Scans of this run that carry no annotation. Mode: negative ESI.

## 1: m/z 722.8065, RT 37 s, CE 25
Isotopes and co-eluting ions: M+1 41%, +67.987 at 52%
peakList:
  102.9560: 35
  112.9847: 77
  194.7838: 27
  301.9593: 30
  304.9146: 100
  327.3921: 31
  518.8619: 34

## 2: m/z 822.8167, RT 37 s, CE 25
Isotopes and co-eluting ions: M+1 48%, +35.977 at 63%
peakList:
  112.9848: 93
  133.8799: 61
  147.9172: 45
  184.0845: 53
  218.1107: 50
  278.9164: 100
  361.3356: 45
  414.8920: 82
  416.3631: 49
  593.5953: 53
  624.3607: 55

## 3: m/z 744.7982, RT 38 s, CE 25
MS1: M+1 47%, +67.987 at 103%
peakList:
  84.8764: 29
  102.9558: 36
  112.9852: 100
  217.9101: 40
  278.9166: 39
  283.7258: 31
  370.1616: 34
  404.8647: 44
  472.8563: 45
  716.2216: 33

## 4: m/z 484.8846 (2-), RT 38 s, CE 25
peakList:
  101.0012: 13
  106.0585: 17
  110.5577: 13
  158.9712: 14
  212.9334: 24
  215.1419: 31
  234.8222: 14
  280.9215: 100
  302.9377: 21
  348.8480: 14
  348.9097: 51
  407.1003: 16
  459.0520: 34
  530.4606: 14

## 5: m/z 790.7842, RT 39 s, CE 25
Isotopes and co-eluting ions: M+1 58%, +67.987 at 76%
peakList:
  112.9851: 100
  217.9167: 38
  304.9162: 88
  434.8727: 41
  596.4978: 44

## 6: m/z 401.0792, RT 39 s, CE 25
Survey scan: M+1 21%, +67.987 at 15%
peakList:
  112.9847: 44
  174.9551: 8
  195.1465: 6
  215.1459: 12
  248.9054: 11
  264.8743: 11
  264.9398: 12
  313.0988: 38
  331.1100: 100
  357.0889: 64
  394.4122: 7

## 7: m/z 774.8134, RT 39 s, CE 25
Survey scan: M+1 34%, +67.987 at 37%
peakList:
  89.0416: 25
  112.9849: 61
  125.0440: 28
  265.0244: 28
  301.9069: 38
  304.9158: 100
  434.8747: 95
  630.3629: 29
  767.1700: 31

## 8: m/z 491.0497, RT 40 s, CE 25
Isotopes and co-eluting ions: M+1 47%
peakList:
  174.9559: 31
  218.9836: 100
  286.9369: 42
  286.9700: 56
  323.3056: 27
  330.2592: 28
  369.9141: 30
  397.0819: 65
  423.0616: 77
  428.1249: 29
  447.1478: 35

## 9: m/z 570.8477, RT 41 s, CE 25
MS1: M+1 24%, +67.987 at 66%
peakList:
  117.1047: 4
  174.9554: 28
  217.7611: 7
  269.6989: 5
  279.9106: 6
  304.9149: 100
  310.8679: 6
  434.8746: 31
  434.9691: 8

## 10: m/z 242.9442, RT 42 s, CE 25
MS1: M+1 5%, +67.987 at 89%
peakList:
  146.9608: 26
  148.9563: 2
  174.9559: 100

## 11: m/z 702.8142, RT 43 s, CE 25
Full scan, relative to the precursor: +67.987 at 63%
peakList:
  89.8869: 29
  112.9857: 100
  214.8829: 68
  226.9665: 42
  263.1490: 32
  278.9179: 58
  293.8311: 36
  294.8894: 67
  304.9170: 65
  414.8908: 34
  462.5604: 38

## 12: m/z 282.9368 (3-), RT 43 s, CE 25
peakList:
  85.3971: 10
  146.9608: 100
  152.9784: 26
  174.9561: 13
  184.1324: 9
  214.4642: 24
  214.9487: 27
  236.9303: 9
  288.4771: 9
  315.5815: 9
  329.8578: 9
  333.0586: 11
  593.5609: 9
  776.2114: 11

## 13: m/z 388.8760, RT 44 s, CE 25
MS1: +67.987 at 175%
peakList:
  110.9433: 6
  138.8894: 8
  146.9608: 11
  174.9559: 100
  184.8969: 10
  203.9954: 7
  214.2456: 24
  252.9103: 11

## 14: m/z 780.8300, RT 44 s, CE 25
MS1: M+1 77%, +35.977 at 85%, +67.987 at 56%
peakList:
  102.9561: 19
  112.9849: 30
  116.0688: 14
  304.9151: 100
  372.9031: 23

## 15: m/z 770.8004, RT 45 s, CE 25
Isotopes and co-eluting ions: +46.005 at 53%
peakList:
  80.9310: 29
  102.9565: 36
  112.9852: 100
  174.9576: 30
  239.1970: 29
  254.7246: 29
  256.8779: 28
  551.2339: 28
  713.1564: 32

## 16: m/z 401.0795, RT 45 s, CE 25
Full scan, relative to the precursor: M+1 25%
peakList:
  112.9852: 25
  148.9571: 8
  180.9747: 7
  196.8878: 9
  248.9087: 8
  264.8760: 30
  268.2832: 8
  287.3418: 9
  313.1001: 44
  331.1093: 100
  357.0887: 67

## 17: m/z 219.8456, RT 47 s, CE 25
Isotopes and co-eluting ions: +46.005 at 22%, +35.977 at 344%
peakList:
  129.8667: 1
  160.8418: 21
  161.8570: 1
  162.8385: 1
  201.8354: 1
  219.8457: 100

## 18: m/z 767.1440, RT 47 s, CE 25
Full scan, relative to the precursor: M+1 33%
peakList:
  77.5080: 81
  85.8219: 100

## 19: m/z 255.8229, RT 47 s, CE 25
peakList:
  101.0236: 1
  119.0342: 4
  217.8501: 1
  219.8458: 100
  255.8230: 7

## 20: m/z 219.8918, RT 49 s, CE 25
peakList:
  88.0394: 2
  89.0235: 4
  90.0439: 3
  91.0215: 34
  92.9275: 7
  94.9246: 3
  100.0394: 4
  101.0237: 5
  115.0597: 2
  119.0339: 4
  125.8724: 2
  128.0710: 8
  129.8670: 4
  148.0434: 3
  160.8419: 100
  161.8423: 2
  161.8569: 3
  162.8389: 13
  172.0610: 10
  176.0746: 4
  182.0737: 2
  219.8923: 27

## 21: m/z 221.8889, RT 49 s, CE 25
peakList:
  78.9850: 3
  92.9270: 1
  94.9243: 3
  99.9250: 3
  107.0494: 10
  112.9851: 12
  115.9200: 4
  116.0348: 1
  118.8990: 2
  119.0497: 2
  134.8943: 2
  162.8388: 40
  163.0393: 7
  164.0375: 1
  164.0715: 5
  164.8359: 3
  176.9054: 1
  177.9127: 4
  178.0872: 16
  180.0665: 100
  185.8753: 2
  221.8889: 12

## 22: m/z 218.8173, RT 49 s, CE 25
peakList:
  88.0396: 17
  89.0428: 8
  92.9272: 100
  102.9561: 6
  112.9845: 1
  146.0823: 3
  147.0853: 6
  150.8866: 4
  160.8418: 33
  181.0510: 7
  181.0720: 17
  183.0767: 1
  218.8183: 6

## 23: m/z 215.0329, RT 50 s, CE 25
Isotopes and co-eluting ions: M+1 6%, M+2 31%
peakList:
  89.0235: 36
  93.9027: 3
  94.9243: 100
  96.9213: 90
  112.9855: 4
  113.0236: 7
  125.8727: 35
  127.8698: 5
  129.1031: 6
  143.0348: 4
  148.0438: 10
  154.8816: 4
  154.9473: 30
  157.0372: 7
  157.8625: 27
  161.0447: 5
  171.1150: 5
  172.9586: 5
  173.0928: 32
  179.0563: 21
  196.9944: 7
  215.0335: 59

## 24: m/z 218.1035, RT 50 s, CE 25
peakList:
  88.0396: 100
  92.9272: 60
  102.9559: 3
  107.0493: 1
  128.0348: 7
  146.0818: 38
  150.0388: 4
  150.8858: 2
  160.0609: 3
  188.0931: 2
  213.8895: 3
  218.1037: 60

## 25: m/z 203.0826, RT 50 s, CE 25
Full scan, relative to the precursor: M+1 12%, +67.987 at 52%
peakList:
  116.0499: 38
  117.0534: 1
  129.0576: 1
  130.0654: 1
  142.0657: 11
  146.0453: 1
  157.0768: 1
  159.0924: 20
  168.0667: 1
  169.0616: 1
  186.0558: 4
  203.0827: 100

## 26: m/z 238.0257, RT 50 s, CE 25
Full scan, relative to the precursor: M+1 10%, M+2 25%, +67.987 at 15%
peakList:
  102.9562: 7
  163.0405: 2
  180.0665: 100
  202.0486: 7
  238.0258: 46

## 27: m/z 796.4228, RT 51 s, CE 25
peakList:
  92.9273: 96
  92.9337: 41
  94.9242: 64
  102.9562: 100
  104.9528: 46
  112.9846: 94
  210.8419: 44
  223.2549: 40
  246.2000: 41
  264.3113: 47
  270.7968: 44
  288.8590: 66
  405.8099: 44
  666.9620: 40
  678.1557: 43

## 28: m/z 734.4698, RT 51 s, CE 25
peakList:
  92.9270: 35
  94.9241: 35
  102.9559: 84
  104.9531: 29
  112.9847: 100
  215.8804: 28
  278.3155: 28
  350.7582: 29

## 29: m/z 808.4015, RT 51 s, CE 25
peakList:
  102.9560: 18
  112.9849: 100
  156.8032: 11
  180.9733: 22
  217.2463: 12
  230.8992: 15
  248.9615: 94
  270.0363: 11
  298.8905: 15
  316.9482: 57
  384.9368: 24
  399.0685: 11
  440.4257: 11

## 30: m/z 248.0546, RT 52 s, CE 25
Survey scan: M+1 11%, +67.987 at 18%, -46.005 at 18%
peakList:
  112.9849: 6
  163.0397: 3
  180.0665: 100
  202.0486: 23
  220.0583: 1
  248.0547: 8

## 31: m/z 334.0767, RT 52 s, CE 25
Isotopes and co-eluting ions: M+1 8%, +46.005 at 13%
peakList:
  88.0395: 1
  112.9849: 100
  113.9882: 2
  130.0619: 3
  130.0868: 9
  198.0501: 2
  198.0749: 13

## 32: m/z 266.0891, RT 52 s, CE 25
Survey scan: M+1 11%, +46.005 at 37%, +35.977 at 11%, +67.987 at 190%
peakList:
  83.0128: 3
  88.0395: 5
  89.0236: 21
  100.0397: 21
  101.0236: 59
  112.9849: 15
  113.9883: 5
  115.0202: 10
  119.0343: 100
  130.0618: 12
  130.0867: 17
  131.0371: 2
  134.0467: 15
  142.0508: 9
  156.0275: 2
  160.0611: 3
  172.0755: 4
  180.0669: 4
  198.0498: 7
  198.0748: 19
  220.0829: 5
  266.0860: 24

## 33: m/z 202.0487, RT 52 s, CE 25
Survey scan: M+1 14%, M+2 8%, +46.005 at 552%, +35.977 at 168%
peakList:
  83.0131: 1
  106.0416: 9
  107.0495: 27
  108.0212: 2
  114.0917: 1
  116.0499: 15
  118.0503: 14
  128.0349: 1
  130.0868: 4
  138.0314: 1
  142.0528: 1
  142.0656: 4
  156.0427: 2
  158.1183: 6
  159.0923: 8
  186.0559: 2
  202.0487: 100

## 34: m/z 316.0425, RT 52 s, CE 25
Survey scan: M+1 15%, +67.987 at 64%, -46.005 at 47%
peakList:
  89.0240: 1
  94.9244: 3
  112.9849: 38
  151.1311: 1
  164.0718: 5
  180.0665: 100
  184.0555: 4
  202.0487: 76
  203.0244: 2
  216.9497: 2
  220.0592: 5
  232.0593: 2
  248.0547: 99
  270.0370: 25
  301.1500: 1

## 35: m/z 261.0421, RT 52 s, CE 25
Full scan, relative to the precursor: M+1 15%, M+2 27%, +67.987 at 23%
peakList:
  78.0722: 2
  92.9276: 3
  116.0495: 3
  137.9087: 2
  154.9469: 4
  164.0718: 2
  193.0483: 8
  203.0525: 4
  203.0827: 100
  215.0058: 9
  216.0501: 3
  225.0655: 10
  240.8478: 3
  261.0413: 57

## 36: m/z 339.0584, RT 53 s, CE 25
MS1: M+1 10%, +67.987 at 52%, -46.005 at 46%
peakList:
  102.9561: 43
  112.9848: 36
  118.0503: 90
  119.0346: 4
  125.0748: 3
  186.0391: 4
  202.0479: 3
  203.0324: 7
  203.0518: 8
  203.0826: 100
  213.7764: 9
  213.7975: 4
  225.0651: 81
  247.8504: 3
  270.0377: 4
  271.0403: 9
  271.0709: 84
  293.0517: 15

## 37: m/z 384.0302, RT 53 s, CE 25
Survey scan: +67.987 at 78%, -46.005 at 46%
peakList:
  107.9943: 6
  112.9849: 52
  118.9035: 5
  164.0715: 38
  168.8586: 6
  180.0666: 68
  202.0487: 61
  214.9718: 15
  232.0604: 34
  248.0549: 75
  270.0374: 100
  326.9930: 7

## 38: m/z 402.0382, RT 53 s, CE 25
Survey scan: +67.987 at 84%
peakList:
  109.8582: 3
  112.9849: 90
  113.9884: 11
  130.0620: 4
  130.0866: 19
  148.9228: 3
  180.9732: 8
  181.0505: 5
  181.9765: 3
  198.0508: 12
  198.0747: 100
  266.0638: 8
  301.9462: 5

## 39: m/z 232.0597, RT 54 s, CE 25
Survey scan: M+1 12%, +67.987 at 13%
peakList:
  147.0446: 6
  148.0433: 3
  164.0387: 12
  164.0714: 100
  172.0403: 8

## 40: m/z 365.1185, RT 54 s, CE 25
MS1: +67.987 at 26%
peakList:
  93.0337: 11
  102.9559: 6
  112.9849: 100
  114.0372: 8
  128.9590: 15
  149.0602: 14
  159.1556: 6
  169.0835: 7
  169.0977: 38
  177.9545: 6
  238.0102: 6
  250.0540: 8
  251.0104: 6
  255.1147: 14
  271.0777: 66
  287.1429: 29
  319.0189: 11
  365.1182: 42

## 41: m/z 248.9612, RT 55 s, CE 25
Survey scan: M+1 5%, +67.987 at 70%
peakList:
  112.9849: 100
  180.9727: 2
  181.0505: 6
  181.0699: 6
  203.0525: 1
  203.0827: 7

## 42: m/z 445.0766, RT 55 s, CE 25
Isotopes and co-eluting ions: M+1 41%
peakList:
  89.0235: 12
  93.0338: 65
  104.9530: 13
  112.9856: 14
  118.9630: 6
  127.9323: 5
  157.0111: 52
  222.8159: 8
  245.0598: 12
  259.0775: 13
  271.0775: 30
  278.9016: 7
  287.0723: 77
  288.0797: 81
  301.1603: 6
  445.0761: 100

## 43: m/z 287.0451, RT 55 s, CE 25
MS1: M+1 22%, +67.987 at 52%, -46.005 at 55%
peakList:
  115.1426: 3
  116.0496: 6
  118.0504: 5
  149.0599: 7
  159.0929: 4
  168.0677: 3
  169.0272: 3
  169.0981: 17
  203.0516: 4
  203.0595: 5
  203.0826: 100
  215.8631: 3
  218.9801: 3
  241.0391: 23
  255.1152: 8

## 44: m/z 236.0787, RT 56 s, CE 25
peakList:
  88.0394: 58
  103.9194: 58
  116.0534: 69
  150.0554: 18
  168.0273: 64
  168.0663: 30
  188.1110: 100
  192.0521: 42

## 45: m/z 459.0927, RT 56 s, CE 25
peakList:
  76.0962: 7
  93.0339: 15
  102.9561: 100
  112.9848: 35
  170.9445: 13
  214.8417: 15
  238.9328: 30
  271.0772: 24
  287.0735: 25
  291.8794: 8
  302.0970: 22
  343.7418: 8
  354.3680: 8
  459.0951: 45

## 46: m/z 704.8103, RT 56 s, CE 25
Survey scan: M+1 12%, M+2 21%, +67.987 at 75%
peakList:
  80.9169: 4
  112.9850: 100
  180.9725: 41
  222.1318: 4
  248.9612: 83
  259.0014: 5
  285.9088: 4
  316.9492: 28
  332.9200: 5
  416.1813: 4
  488.4102: 5

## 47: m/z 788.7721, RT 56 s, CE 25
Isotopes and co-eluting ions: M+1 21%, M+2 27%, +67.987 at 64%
peakList:
  112.9851: 100
  121.0956: 11
  180.9729: 26
  227.8544: 8
  248.9609: 85
  316.9493: 27
  777.2221: 11

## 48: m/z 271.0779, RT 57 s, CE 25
peakList:
  89.0236: 3
  102.9561: 12
  112.9851: 3
  116.0498: 4
  118.0504: 13
  126.9038: 3
  159.0921: 3
  186.9296: 2
  203.0343: 3
  203.0517: 2
  203.0827: 80
  225.0652: 27
  271.0771: 100

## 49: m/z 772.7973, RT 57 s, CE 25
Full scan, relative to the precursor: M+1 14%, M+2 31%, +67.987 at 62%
peakList:
  112.9847: 100
  134.9914: 10
  157.0112: 12
  180.9733: 28
  248.9613: 69
  316.9496: 33
  498.8044: 11
  611.8043: 11
  639.1852: 10
  743.8368: 11

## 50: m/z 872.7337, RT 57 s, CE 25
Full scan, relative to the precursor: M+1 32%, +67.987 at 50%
peakList:
  89.0236: 22
  112.9851: 100
  180.9724: 25
  216.0824: 27
  220.9595: 19
  236.9498: 19
  248.9615: 74
  316.9477: 37

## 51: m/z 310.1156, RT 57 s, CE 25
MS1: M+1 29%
peakList:
  89.0235: 100
  165.9788: 43
  174.9559: 16
  242.1770: 25
  264.0194: 33
  264.1598: 28
  276.9344: 9
  301.9478: 17

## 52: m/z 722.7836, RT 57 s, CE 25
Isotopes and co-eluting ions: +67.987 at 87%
peakList:
  102.9561: 19
  112.9848: 100
  119.9187: 14
  149.9655: 14
  180.9731: 23
  248.9624: 42
  316.9495: 17
  530.9725: 15
  634.1210: 18

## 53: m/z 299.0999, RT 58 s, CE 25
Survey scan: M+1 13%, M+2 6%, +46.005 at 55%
peakList:
  94.9240: 3
  128.9589: 2
  154.9466: 4
  165.9786: 1
  196.9944: 33
  215.0053: 3
  239.0419: 100
  257.0521: 18
  281.0872: 1
  299.1003: 18

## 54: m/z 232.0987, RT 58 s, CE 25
peakList:
  84.0836: 3
  104.9533: 3
  115.9196: 4
  144.9230: 4
  147.0449: 7
  148.0443: 7
  164.0385: 26
  164.0714: 100
  164.9268: 5
  168.0817: 23
  172.0402: 85
  186.0257: 5
  187.9409: 5

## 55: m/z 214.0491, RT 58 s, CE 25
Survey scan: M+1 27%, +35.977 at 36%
peakList:
  88.0395: 23
  130.0511: 8
  130.0620: 14
  130.0868: 30
  140.0114: 36
  146.0455: 20
  152.9955: 10
  154.9469: 16
  168.0662: 43
  214.0484: 100

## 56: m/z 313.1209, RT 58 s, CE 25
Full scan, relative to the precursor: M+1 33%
peakList:
  92.9274: 75
  102.9560: 60
  173.2171: 14
  217.2253: 18
  254.1082: 19
  269.1320: 19
  313.1224: 100

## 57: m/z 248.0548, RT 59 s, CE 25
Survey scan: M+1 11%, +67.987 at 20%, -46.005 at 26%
peakList:
  112.9851: 7
  118.0504: 3
  146.9608: 9
  163.0401: 3
  164.0384: 2
  164.0713: 4
  180.0665: 100
  202.0034: 26
  202.0487: 24
  203.9827: 2
  215.1522: 4
  248.0551: 7

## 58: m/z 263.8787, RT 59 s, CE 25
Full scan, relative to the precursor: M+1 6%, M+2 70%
peakList:
  109.9107: 1
  143.8421: 1
  165.9788: 49
  180.0666: 15
  208.1093: 1
  218.0219: 4
  254.8296: 1
  263.8784: 100

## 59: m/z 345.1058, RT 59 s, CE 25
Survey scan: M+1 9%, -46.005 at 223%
peakList:
  102.9557: 10
  105.9165: 5
  174.9566: 5
  196.9946: 10
  216.7650: 8
  239.0420: 100
  257.0526: 16
  299.0994: 84
  307.7017: 5

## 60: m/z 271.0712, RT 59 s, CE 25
peakList:
  89.0235: 6
  102.9561: 26
  112.9846: 6
  116.0495: 5
  118.0500: 22
  125.8774: 4
  126.9039: 5
  154.9377: 3
  163.9287: 4
  170.1178: 4
  186.9282: 20
  203.0827: 100
  214.9877: 11
  225.0652: 31
  238.8106: 4
  248.9989: 4

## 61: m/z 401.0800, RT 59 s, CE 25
peakList:
  112.9849: 100
  164.9274: 8
  165.9787: 7
  180.9734: 14
  248.9024: 3
  248.9609: 8
  287.0360: 3
  292.7582: 3
  313.0996: 8
  331.1099: 15
  357.0899: 9

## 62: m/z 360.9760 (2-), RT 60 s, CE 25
peakList:
  85.5584: 13
  89.0235: 14
  118.2918: 17
  133.5370: 15
  157.0115: 100
  164.9268: 21
  236.5434: 16
  241.8554: 16
  278.9983: 14
  319.0149: 24

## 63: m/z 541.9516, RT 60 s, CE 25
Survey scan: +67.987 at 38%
peakList:
  80.9631: 23
  102.9559: 28
  112.9850: 49
  173.0764: 25
  186.0385: 100
  203.0115: 25
  269.0855: 22
  270.0360: 27
  307.2726: 22
  335.4029: 28

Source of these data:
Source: Homo sapiens
Mass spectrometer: ABI Sciex 6600 TripleTOF
Material: Cultured cells
Strain: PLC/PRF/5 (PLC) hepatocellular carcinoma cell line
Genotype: circLARP2 knockout
This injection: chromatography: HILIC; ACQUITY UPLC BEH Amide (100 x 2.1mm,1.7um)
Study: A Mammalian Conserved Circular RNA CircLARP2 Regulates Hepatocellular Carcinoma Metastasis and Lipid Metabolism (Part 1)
